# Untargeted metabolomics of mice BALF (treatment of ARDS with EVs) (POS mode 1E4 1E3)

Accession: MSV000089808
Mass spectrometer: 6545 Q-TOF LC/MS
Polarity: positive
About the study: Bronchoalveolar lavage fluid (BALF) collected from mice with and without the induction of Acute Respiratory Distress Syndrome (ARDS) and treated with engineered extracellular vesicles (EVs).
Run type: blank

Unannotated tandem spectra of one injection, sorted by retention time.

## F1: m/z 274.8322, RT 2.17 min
mz,intensity
82.9221,1
180.9086,5
210.8320,10
220.8838,6
228.9408,7
238.8633,14
242.7915,10
254.8993,5
256.8082,14
256.8611,8
256.8912,100
256.9377,4
257.1891,3
257.2721,3
274.8337,94

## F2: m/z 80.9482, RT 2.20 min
mz,intensity
62.9633,1
80.9482,100

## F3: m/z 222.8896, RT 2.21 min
mz,intensity
149.8556,3
162.1658,4
164.9304,56
186.8740,2
190.8440,3
190.8824,11
204.8915,12
204.9490,6
211.0526,2
216.1116,4
222.8889,100

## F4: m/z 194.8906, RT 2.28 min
mz,intensity
56.9652,5
98.9815,7
108.0539,8
154.9646,9
154.9910,1
158.9140,5
174.9751,9
176.8736,7
176.9274,24
176.9638,16
177.1013,12
177.1512,1
194.8895,100

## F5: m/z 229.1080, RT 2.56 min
mz,intensity
55.0539,1
58.0643,7
73.0659,4
84.9588,8
95.0814,3
96.0800,10
111.0208,3
114.0911,9
132.9055,1
136.9308,15
153.1407,1
154.1257,6
171.1501,100
171.2006,1
178.8946,2
211.0186,2

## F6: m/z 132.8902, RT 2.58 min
mz,intensity
57.0183,16
68.9810,19
85.9614,15
86.9537,4
88.9683,100
88.9878,15
89.0104,3
90.0659,2
100.9309,15
101.0082,80
101.0430,2
101.0613,1
104.9620,9
114.9878,28
128.9373,2
132.8918,40

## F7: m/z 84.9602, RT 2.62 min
mz,intensity
56.9406,6
56.9654,22
84.9604,100

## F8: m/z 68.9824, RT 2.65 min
mz,intensity
68.9826,100
68.9972,44
69.0687,98
69.0915,5

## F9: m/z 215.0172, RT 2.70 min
mz,intensity
80.9460,4
84.9568,4
84.9756,1
96.9226,2
118.9762,4
136.9291,9
176.9206,7
178.9119,3
182.9373,26
196.8915,13
196.9302,3
196.9815,6
197.1980,1
215.0176,100

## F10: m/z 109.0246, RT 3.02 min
mz,intensity
58.9521,9
76.9280,31
79.0128,47
90.9788,55
109.0241,100

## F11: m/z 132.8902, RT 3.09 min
mz,intensity
68.9343,1
68.9821,4
74.9522,2
86.9554,5
88.9688,22
100.9309,7
101.0084,100
101.0442,3
101.1138,2
104.9372,1
104.9515,2
105.0047,3
109.9495,7
114.9447,3
114.9868,12
132.8880,11

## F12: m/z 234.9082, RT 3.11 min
mz,intensity
80.9431,3
115.0073,5
136.9334,7
138.9399,1
177.0171,3
198.8558,5
198.9734,7
216.9900,7
234.9081,100

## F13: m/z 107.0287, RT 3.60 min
mz,intensity
74.9308,33
75.0023,3
77.0154,4
78.9218,3
78.9519,4
78.9950,6
88.9532,17
89.0188,9
89.9573,5
97.9564,2
99.0729,1
103.0080,5
103.0311,1
105.0154,8
107.0291,100

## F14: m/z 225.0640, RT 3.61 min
mz,intensity
56.9659,10
60.9772,5
61.0399,100
84.9584,27
90.9756,14
100.9913,6
128.9613,8
143.0023,11
145.0188,16
160.9366,7
165.0335,46
171.0341,9
178.9130,9
187.0269,4
188.9144,15
189.0418,43
192.9388,4
207.8946,4

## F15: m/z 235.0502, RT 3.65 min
mz,intensity
61.0402,9
82.9824,8
100.9920,9
136.9291,25
140.9316,5
145.0173,22
149.9377,3
168.9625,9
170.8493,13
176.1069,8
184.8820,12
189.0435,100
191.9016,19
191.9336,2
198.8858,9
198.9048,16
216.9024,6
216.9610,10

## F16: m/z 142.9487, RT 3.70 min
mz,intensity
74.9309,59
80.9455,57
82.9446,74
82.9721,8
83.0106,24
92.9667,8
101.0232,26
108.9658,33
119.9367,37
124.9403,100
124.9515,67
124.9904,11

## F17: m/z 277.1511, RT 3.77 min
mz,intensity
68.9831,1
69.0711,6
70.9954,2
86.9914,4
98.9936,45
145.0683,8
155.0572,18
172.8843,4
173.0659,100
173.1251,1
174.0654,4
223.7802,1
231.1442,3

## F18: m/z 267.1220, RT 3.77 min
mz,intensity
88.9640,10
127.0580,6
143.0518,4
145.0271,57
145.0716,59
145.8543,2
157.0664,5
163.0383,100
175.1958,2
180.9502,4
198.9083,10
213.1312,9
220.9260,5
228.8242,6
228.9074,7
231.1439,13
234.9052,29
267.1217,12

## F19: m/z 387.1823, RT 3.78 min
mz,intensity
101.0581,2
179.0151,100
201.0795,5
241.0146,2
246.9900,6
247.1225,17
256.8752,2
264.8506,2
264.9747,1
282.9611,1
283.0638,3
283.0987,60
300.9056,2
315.0946,3
340.8231,2
351.0281,1

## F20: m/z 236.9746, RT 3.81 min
mz,intensity
80.9493,9
82.9441,11
86.9771,12
127.0738,100
134.9782,19
144.0405,11
150.0669,17
150.9948,27
151.0211,17
162.9750,23
172.9386,15
179.0160,12
184.9088,45
186.9514,21
200.9213,29
201.1484,16
204.9539,8
220.9148,10

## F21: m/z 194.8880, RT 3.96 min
mz,intensity
84.9597,47
85.0049,2
134.8896,9
150.8695,18
157.8952,6
158.8700,4
162.9115,2
162.9697,11
162.9925,9
174.9755,15
176.8692,2
176.9365,3
176.9789,12
177.8132,4
182.9067,28
182.9565,2
188.8085,4
194.8892,100

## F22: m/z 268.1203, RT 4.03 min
mz,intensity
69.0416,11
80.9505,8
136.0629,30
152.0549,19
186.8222,19
204.7982,11
204.9008,10
204.9144,5
219.9293,13
224.1271,22
231.9612,13
232.9435,21
232.9815,1
240.8610,5
249.9289,8
250.9076,30
268.1223,100

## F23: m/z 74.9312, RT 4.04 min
mz,intensity
57.0337,2
74.9309,100

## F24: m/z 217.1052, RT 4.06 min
mz,intensity
72.9364,1
98.9173,1
100.9920,5
106.9725,1
143.8996,8
161.0345,1
175.0453,7
184.8318,2
184.9322,3
184.9565,5
185.0164,1
188.9618,6
198.9108,5
198.9821,12
200.1467,23
217.1045,100

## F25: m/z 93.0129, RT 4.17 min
mz,intensity
60.9487,2
74.9313,16
75.0017,19
93.0133,100

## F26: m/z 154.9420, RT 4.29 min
mz,intensity
84.9582,3
90.9797,4
95.0083,6
119.0107,6
122.9302,32
123.0035,100
123.0514,1
123.0631,2
136.8839,4
136.9318,81
136.9828,2
137.0052,2
137.0203,4
141.0150,9
141.0845,2
154.9408,14

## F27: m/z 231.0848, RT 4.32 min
mz,intensity
74.9299,20
80.9483,36
84.9608,46
148.9462,18
156.8885,34
162.9068,18
162.9391,34
166.9611,62
168.9646,22
171.0365,19
180.9778,62
182.9362,17
185.0291,44
187.0582,29
194.8598,21
198.9345,19
212.9940,31
231.0853,100

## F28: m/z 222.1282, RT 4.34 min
mz,intensity
56.0120,1
91.0526,14
92.0122,1
130.0843,11
136.1111,4
172.9809,2
190.9489,11
222.1279,100

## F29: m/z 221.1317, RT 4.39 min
mz,intensity
84.9595,7
183.9048,4
185.0098,2
186.0077,3
188.8790,3
188.9450,7
188.9571,8
188.9927,2
189.0445,41
189.1086,1
197.9317,6
202.9542,5
202.9719,6
211.9594,8
212.8603,4
217.9451,1
221.1310,100

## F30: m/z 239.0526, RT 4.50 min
mz,intensity
83.0236,23
84.9575,28
115.0040,12
118.0732,11
118.9853,55
134.9128,12
143.0414,100
161.0553,14
172.0137,12
173.9333,12
178.9694,23
179.0175,51
182.9150,19
192.9632,12
202.9163,12
206.9205,13
220.8950,12
220.9179,16

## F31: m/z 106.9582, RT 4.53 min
mz,intensity
59.0073,53
60.9869,3
63.0032,6
74.9307,50
75.0023,100
77.0197,29
77.0448,1
78.9891,4
88.9523,7
89.0172,22

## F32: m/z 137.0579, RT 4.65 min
mz,intensity
56.9648,2
58.9501,3
60.9367,6
70.9428,5
77.9448,2
80.9905,4
88.9976,14
92.0555,1
118.9213,100
118.9511,6
119.0080,14
119.0298,1
119.0788,2

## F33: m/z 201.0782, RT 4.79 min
mz,intensity
74.0587,4
80.9469,4
136.9297,22
138.9564,10
152.9626,11
155.0008,7
164.9260,2
168.8570,4
168.9577,100
169.1808,2
171.1030,6
172.8454,2
182.9075,11
182.9361,33
182.9816,3
183.8841,5
184.9261,11
201.0746,99

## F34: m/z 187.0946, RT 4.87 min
mz,intensity
74.9341,8
84.9610,15
88.9788,13
95.0101,10
106.9566,13
118.9211,14
122.9120,7
124.9612,12
136.9303,100
136.9842,8
138.9800,11
150.9896,7
154.9709,18
155.0012,7
168.8842,7
168.9434,9
168.9912,11
187.0926,15

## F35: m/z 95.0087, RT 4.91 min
mz,intensity
51.9884,16
62.9839,8
64.9991,2
76.9268,10
80.9890,8
92.9923,18
95.0081,100

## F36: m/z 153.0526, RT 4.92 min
mz,intensity
74.9899,8
77.0184,11
84.9593,36
88.9531,100
90.9960,27
93.0118,9
103.0138,27
104.9592,57
105.0065,36
105.0182,32
108.9962,11
116.9302,33
120.9538,33
121.0063,20
122.9694,48
125.0711,10
129.9702,19
135.0201,10

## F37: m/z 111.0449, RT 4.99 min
mz,intensity
60.9486,11
60.9840,24
78.9251,42
84.9597,11
87.9422,20
87.9730,1
92.9424,48
92.9747,14
92.9985,9
93.0152,11
111.0431,100

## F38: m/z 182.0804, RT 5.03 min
mz,intensity
74.9260,9
84.9560,8
87.9619,37
118.9207,53
122.0091,26
131.9856,4
136.9327,37
150.8528,18
151.0584,68
164.8756,23
182.0764,100

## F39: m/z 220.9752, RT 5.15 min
mz,intensity
58.9601,68
76.9260,55
84.9565,100
88.9526,75
90.9771,27
92.9752,37
122.9712,46
136.9394,29
145.0221,59
152.9745,71
157.9097,75
166.9914,44
167.8960,48
170.9431,48
188.9107,95
189.9225,34
192.8814,71
220.9743,45

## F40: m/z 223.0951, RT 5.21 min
mz,intensity
80.9502,16
84.9605,17
90.9806,13
97.0669,16
107.0377,10
119.0847,10
121.0595,9
125.0197,9
144.9215,10
145.0294,15
151.9189,15
164.0830,12
170.9314,16
172.9348,81
190.9450,23
204.8908,9
208.8682,17
223.0958,100

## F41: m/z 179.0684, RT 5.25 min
mz,intensity
73.0044,56
83.0208,48
84.9581,32
87.0204,55
88.9664,27
100.9299,22
102.9967,33
116.9913,23
118.9879,48
130.9599,33
131.0073,100
131.0257,45
142.9999,24
143.0376,30
146.9581,18
147.0081,24
161.0203,33
179.0664,22

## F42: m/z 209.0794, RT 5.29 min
mz,intensity
56.0496,34
84.9598,100
88.9543,22
128.9452,12
128.9646,49
136.8831,37
140.9261,26
140.9819,20
158.9810,36
161.0330,16
166.9035,46
172.9334,65
172.9523,43
176.9628,51
178.9106,16
190.8522,14
190.9470,27
209.0773,56

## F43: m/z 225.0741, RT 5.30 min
mz,intensity
82.9792,12
84.9596,100
98.0966,50
107.0099,26
117.0287,8
139.0749,19
150.9172,12
156.9543,13
160.9355,23
160.9752,15
166.9205,27
170.9347,13
174.9027,26
178.9473,22
192.9376,25
192.9898,14
206.9030,11
206.9390,34

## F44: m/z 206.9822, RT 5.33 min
mz,intensity
84.9575,63
112.9741,6
125.0583,70
128.9821,100
132.9908,47
134.9187,36
135.9272,13
142.9490,39
142.9596,31
147.0425,64
156.9523,55
156.9719,94
157.0236,57
160.9013,45
160.9376,17
174.9702,48
185.0491,24
206.9788,31

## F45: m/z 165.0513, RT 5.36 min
mz,intensity
86.9535,4
88.9683,14
100.9355,3
101.0091,4
117.0282,2
132.8889,25
132.8989,14
132.9585,100
132.9888,14
133.0275,10
133.9131,2
146.9568,7
146.9727,3
147.0052,11
147.0402,7
154.9977,3
155.1319,4
165.0515,57

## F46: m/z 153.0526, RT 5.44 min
mz,intensity
84.9608,20
88.9510,74
93.0147,18
104.9570,100
105.0102,46
105.8487,2
107.0293,30
107.0804,2
120.9524,46
121.0029,59
122.9712,38
134.8920,20
135.0213,17

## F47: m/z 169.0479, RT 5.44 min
mz,intensity
55.0535,4
88.9976,10
90.9493,10
95.0097,8
103.0132,6
105.0011,9
106.9514,19
118.9198,9
118.9373,4
119.0085,67
120.9794,11
120.9950,11
122.9607,8
125.0268,23
133.0227,23
136.9295,100
140.9581,18
151.0277,10

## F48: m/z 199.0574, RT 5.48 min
mz,intensity
101.0073,5
104.9589,6
134.8896,2
148.9535,8
152.9761,8
161.8957,11
162.9928,4
163.9909,4
166.9118,7
166.9589,47
167.0477,6
180.9182,24
180.9467,16
180.9750,44
181.0274,7
181.0454,8
181.0833,8
199.0587,100

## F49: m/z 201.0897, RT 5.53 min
mz,intensity
74.9283,3
84.9593,5
107.0310,6
112.0765,3
118.9179,6
133.0298,3
136.9320,100
136.9648,3
137.0421,6
137.0727,4
151.0239,4
152.9570,6
164.9367,6
168.8619,7
169.0120,10
182.9001,5
194.8826,6
201.0893,15

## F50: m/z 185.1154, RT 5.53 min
mz,intensity
56.9640,31
74.9316,67
112.9664,17
118.9737,34
120.9573,44
120.9964,20
122.9683,39
123.0120,49
135.0205,37
136.9841,100
139.0036,23
152.9053,18
152.9823,63
153.0312,38
154.9791,22
166.9993,36
167.0498,21
185.1136,52

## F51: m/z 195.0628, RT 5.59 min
mz,intensity
74.9309,5
84.9602,100
85.0124,6
97.0295,8
102.0919,7
104.9489,12
118.9464,6
119.0095,11
130.9640,16
136.0479,7
144.9405,9
147.0202,25
148.9106,8
148.9312,10
148.9581,33
150.8687,11
160.9537,7
162.8462,7

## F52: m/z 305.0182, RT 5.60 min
mz,intensity
84.9962,9
122.9753,8
150.9699,26
155.0008,17
168.9794,6
169.0176,92
197.0136,100
198.9904,21
201.1080,12
215.0271,8
222.8941,6
240.8749,7
240.9091,9
261.1305,8
266.9120,6
268.7978,6
272.9480,8
287.1281,51

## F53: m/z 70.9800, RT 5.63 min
mz,intensity
56.0261,68
56.0591,5
56.9654,30
70.9789,100

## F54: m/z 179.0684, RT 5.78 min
mz,intensity
56.9424,49
60.9865,13
83.0078,65
84.9589,80
89.0005,23
102.9994,33
103.0167,22
115.0603,4
116.9272,16
116.9918,25
118.9390,5
128.9222,48
131.0084,100
132.9020,60
133.0255,33
136.1104,69
137.9357,32
161.0137,17

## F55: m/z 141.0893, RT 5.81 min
mz,intensity
64.9274,100
64.9757,2
76.9298,87
77.9572,21
79.0135,71
90.9788,61
109.0243,68
109.0456,5
112.9704,11
122.9216,29
122.9475,7

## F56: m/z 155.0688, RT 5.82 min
mz,intensity
84.9599,2
90.9819,3
92.9941,6
95.0098,4
119.0083,5
122.9284,45
122.9557,1
123.0042,100
123.9744,1
124.9632,2
125.0101,9
136.9327,17
137.0026,6
137.0188,5
142.9712,3
145.9055,7
148.0133,7
155.0682,68

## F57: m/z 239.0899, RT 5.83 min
mz,intensity
74.9295,25
83.0121,23
118.9847,43
132.9770,41
143.0411,86
144.9121,41
161.9086,17
162.8974,16
164.8973,38
174.9520,98
179.0221,22
182.9668,44
188.9102,69
192.9581,50
206.9546,71
221.0757,29
221.8971,14
239.0931,100

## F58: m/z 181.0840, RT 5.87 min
mz,intensity
72.9865,9
84.9597,100
93.0128,18
111.0209,4
116.9312,12
116.9773,11
121.0067,13
121.0826,3
124.0504,4
130.9636,5
132.9537,3
133.0275,4
134.9416,27
149.0026,4
149.0415,4
150.9673,7
162.9049,6
162.9360,7

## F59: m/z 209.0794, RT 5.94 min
mz,intensity
84.9596,74
85.9712,18
112.9692,41
126.9450,30
146.9562,23
147.0318,7
148.9605,10
151.0262,27
156.9543,12
159.8220,10
164.9485,17
172.9346,70
172.9535,38
176.9585,26
188.9080,12
190.9386,9
190.9633,59
209.0786,100

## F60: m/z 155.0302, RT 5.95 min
mz,intensity
58.9533,3
84.9603,8
90.9037,3
95.0067,9
104.9388,5
122.9300,15
122.9791,3
123.0042,100
123.0605,1
124.9710,5
136.9310,28
136.9642,3
137.0236,2
140.9608,2
145.9387,4
152.9060,6
155.0307,48

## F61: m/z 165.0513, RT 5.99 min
mz,intensity
56.9422,83
68.9816,51
84.9594,34
86.9533,52
87.0189,23
88.9153,16
88.9683,58
100.9325,100
100.9538,25
101.0083,28
103.0128,67
116.9944,20
117.0304,28
119.0080,46
133.0276,63
146.9320,20
146.9579,33
147.0030,16

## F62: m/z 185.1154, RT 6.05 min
mz,intensity
84.9630,8
88.9648,9
104.9568,10
105.0087,8
106.9732,26
118.9463,13
120.9555,14
122.9701,23
127.0582,10
134.9832,15
136.9846,100
148.9612,20
152.9010,9
152.9824,34
154.9828,15
166.8641,13
166.9944,38
185.1172,38

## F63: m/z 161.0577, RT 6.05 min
mz,intensity
56.9441,8
58.9616,16
63.0003,10
68.9817,100
84.9586,48
85.0113,12
86.9534,9
86.9929,8
88.9822,11
88.9985,13
96.8944,11
97.9365,15
116.9323,23
129.0120,10
131.0086,15
132.9910,17
136.9279,9
138.9170,9

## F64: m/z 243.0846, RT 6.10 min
mz,intensity
83.0071,8
84.9606,36
136.9301,14
138.0602,12
151.0764,17
172.9341,16
178.8969,10
178.9698,10
182.9334,17
192.9327,18
196.9709,11
199.8964,9
202.8919,15
206.8801,9
206.9380,11
207.9289,13
224.9051,20
243.0837,100

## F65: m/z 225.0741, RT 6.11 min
mz,intensity
146.9792,8
147.0065,1
180.8792,2
188.0113,4
192.9392,22
192.9994,1
196.8818,2
206.9535,5
207.0622,3
210.9473,2
215.9241,9
216.8841,4
216.9042,1
225.0749,100

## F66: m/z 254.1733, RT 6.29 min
mz,intensity
84.9575,32
116.9330,31
136.0745,100
136.9298,14
140.9213,12
141.0850,91
160.9135,13
168.9109,29
186.9099,35
190.9112,37
192.9416,19
196.8889,26
198.0040,13
204.8949,51
206.9808,30
208.9273,14
237.0726,53
240.8789,11

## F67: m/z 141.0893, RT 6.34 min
mz,intensity
58.0630,20
75.0017,18
76.9281,84
76.9616,3
76.9967,28
78.9661,33
78.9823,5
79.0149,100
79.0533,3
97.0516,41
109.0241,65
109.0673,4
123.8314,11

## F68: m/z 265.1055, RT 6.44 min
mz,intensity
56.9626,30
84.9603,39
93.0695,39
136.9335,17
144.9898,30
167.0821,38
177.0901,16
191.0263,14
192.9090,37
196.8955,15
204.9088,14
214.9170,51
214.9420,46
215.9434,17
219.0955,17
236.8375,31
247.0242,40
265.1084,100

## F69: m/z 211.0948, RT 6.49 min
mz,intensity
55.0181,76
80.9495,35
84.9596,44
93.0588,66
116.9838,37
123.0415,77
140.0468,47
146.9355,35
146.9600,93
161.0199,60
163.0318,21
165.0846,22
167.9496,48
178.8785,55
178.9548,76
192.9394,100
193.0816,26
211.0940,73

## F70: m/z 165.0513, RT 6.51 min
mz,intensity
56.9434,49
84.9613,33
86.9529,47
88.9684,82
100.9334,98
101.0076,39
101.9407,17
102.9423,24
102.9698,19
103.0150,100
116.9926,32
117.0290,24
120.9245,20
132.9029,35
133.0229,32
135.0301,23
146.9604,33
147.0426,31

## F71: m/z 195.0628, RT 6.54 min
mz,intensity
84.9577,9
118.9498,1
130.9664,16
134.9612,6
146.9140,1
148.9557,6
162.9498,5
162.9913,32
174.9763,7
175.0036,8
175.8971,8
175.9322,1
176.9496,8
176.9931,7
177.0318,16
177.1466,2
178.9608,5
195.0630,100

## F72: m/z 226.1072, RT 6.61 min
mz,intensity
80.9462,22
81.9655,26
114.9518,56
117.0585,33
118.9445,30
134.9402,41
144.1024,63
148.9169,22
149.9154,6
162.9108,10
162.9396,54
164.0635,43
172.9345,17
174.8736,11
175.8887,100
176.9606,24
193.9343,45
207.9348,13

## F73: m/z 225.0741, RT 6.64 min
mz,intensity
69.0326,45
72.0650,13
84.9599,91
136.9309,42
146.9579,23
156.9557,53
160.9710,11
161.0167,29
161.0619,36
164.9457,24
168.1485,87
170.9361,46
174.9564,23
178.9485,100
178.9724,59
181.0672,18
192.9421,15
225.0725,61

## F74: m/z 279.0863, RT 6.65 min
mz,intensity
84.9598,13
86.9630,21
133.0459,14
147.0851,20
172.8645,19
200.9676,13
201.9599,11
210.9230,11
214.9401,46
216.9381,12
228.9074,16
228.9729,10
229.2003,11
230.8907,10
234.9176,21
235.0937,12
246.9017,35
279.0830,100
